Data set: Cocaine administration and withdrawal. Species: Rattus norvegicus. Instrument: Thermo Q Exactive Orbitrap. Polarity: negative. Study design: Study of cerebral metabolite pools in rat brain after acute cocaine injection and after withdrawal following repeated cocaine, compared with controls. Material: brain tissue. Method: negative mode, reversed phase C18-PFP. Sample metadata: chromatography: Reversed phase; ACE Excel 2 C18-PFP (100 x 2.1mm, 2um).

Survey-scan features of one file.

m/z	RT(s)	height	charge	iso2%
849.8	331	1.4e4	-	-
880.5	331	1.4e4	-	-
697.5	331	1.2e4	-	-
508.2	331	1.2e4	-	-
199.2	331	1.1e4	-	-
846.4	331	1.1e4	-	-
636.3	331	1.1e4	-	-
417.3	331	1.1e4	-	-
813.3	331	9.2e3	-	-
822.3	331	8.7e3	-	-
313.2	331	8.5e3	-	-
85.1	331	8.4e3	-	-
953.9	331	7.7e3	-	-
966.1	331	7.6e3	-	-
869.9	331	6.9e3	-	-
443.3	331	6.2e3	-	-
890.3	332	3.4e4	-	-
560.5	332	2.0e4	-	-
686.7	332	1.6e4	-	-
532.9	332	1.5e4	-	-
562.5	332	1.2e4	-	-
926.7	332	1.0e4	-	-
481.1	332	9.3e3	-	-
543.3	332	8.0e3	-	-
907.3	332	7.5e3	-	-
735.4	332	6.5e3	-	-
763.2	332	2.9e4	-	-
893.4	332	2.8e4	-	-
914.7	332	2.1e4	-	-
435.4	332	1.8e4	-	-
680.5	332	1.4e4	-	-
782.5	332	1.4e4	-	-
789.4	332	1.3e4	-	-
366.5	332	1.2e4	-	-
392.6	332	1.1e4	-	-
732.6	332	8.4e3	-	-
265.3	332	8.3e3	-	-
960.1	332	7.9e3	1	-
882.0	332	6.2e3	-	-
658.9	333	4.1e4	-	-
372.3	333	2.2e4	-	-
887.9	333	1.9e4	1	-
404.4	333	1.7e4	-	-
870.5	333	1.5e4	-	-
314.4	333	1.4e4	-	-
911.2	333	1.3e4	-	-
853.0	333	1.3e4	-	-
800.6	333	1.3e4	-	-
685.4	333	8.8e3	-	-
219.2	333	8.0e3	-	-
389.2	333	7.6e3	-	-
766.7	333	6.6e3	-	-
638.3	333	6.4e3	-	-
519.5	333	6.2e3	-	-
851.6	333	2.8e4	-	-
382.1	333	2.7e4	-	-
792.2	333	1.4e4	1	-
655.5	333	1.1e4	-	-
824.5	333	1.0e4	-	-
837.7	333	1.0e4	-	-
906.8	333	7.4e3	-	-
775.7	333	7.2e3	-	-
969.5	333	6.1e3	-	-
239.2	333	5.8e3	-	-
488.5	333	5.6e3	-	-
547.2	333	5.4e3	-	-
583.9	333	2.1e4	1	-
280.3	333	2.0e4	-	-
599.4	333	2.0e4	-	-
643.8	333	1.2e4	-	-
858.1	333	9.8e3	-	-
785.5	333	9.2e3	-	-
860.3	333	8.3e3	-	-
594.5	333	7.9e3	-	-
524.4	333	7.8e3	-	-
229.0	333	5.6e3	-	-
394.4	334	3.8e4	-	-
875.8	334	2.4e4	-	-
647.7	334	2.3e4	-	-
605.7	334	1.6e4	-	-
597.1	334	1.2e4	-	-
558.4	334	1.0e4	-	-
845.8	334	1.0e4	-	-
481.4	334	8.8e3	-	-
777.2	334	3.3e4	-	-
938.3	334	2.9e4	-	-
815.7	334	2.9e4	-	-
929.4	334	1.9e4	-	-
700.7	334	1.8e4	-	-
745.5	334	1.8e4	-	-
701.6	334	1.6e4	-	-
480.3	334	1.4e4	-	-
801.2	334	1.3e4	-	-
958.1	334	1.1e4	-	-
259.4	334	1.0e4	-	-
123.0	334	6.5e3	-	-
959.6	334	3.8e4	-	-
954.6	334	3.2e4	1	-
415.2	334	2.8e4	-	-
670.9	334	2.7e4	-	-
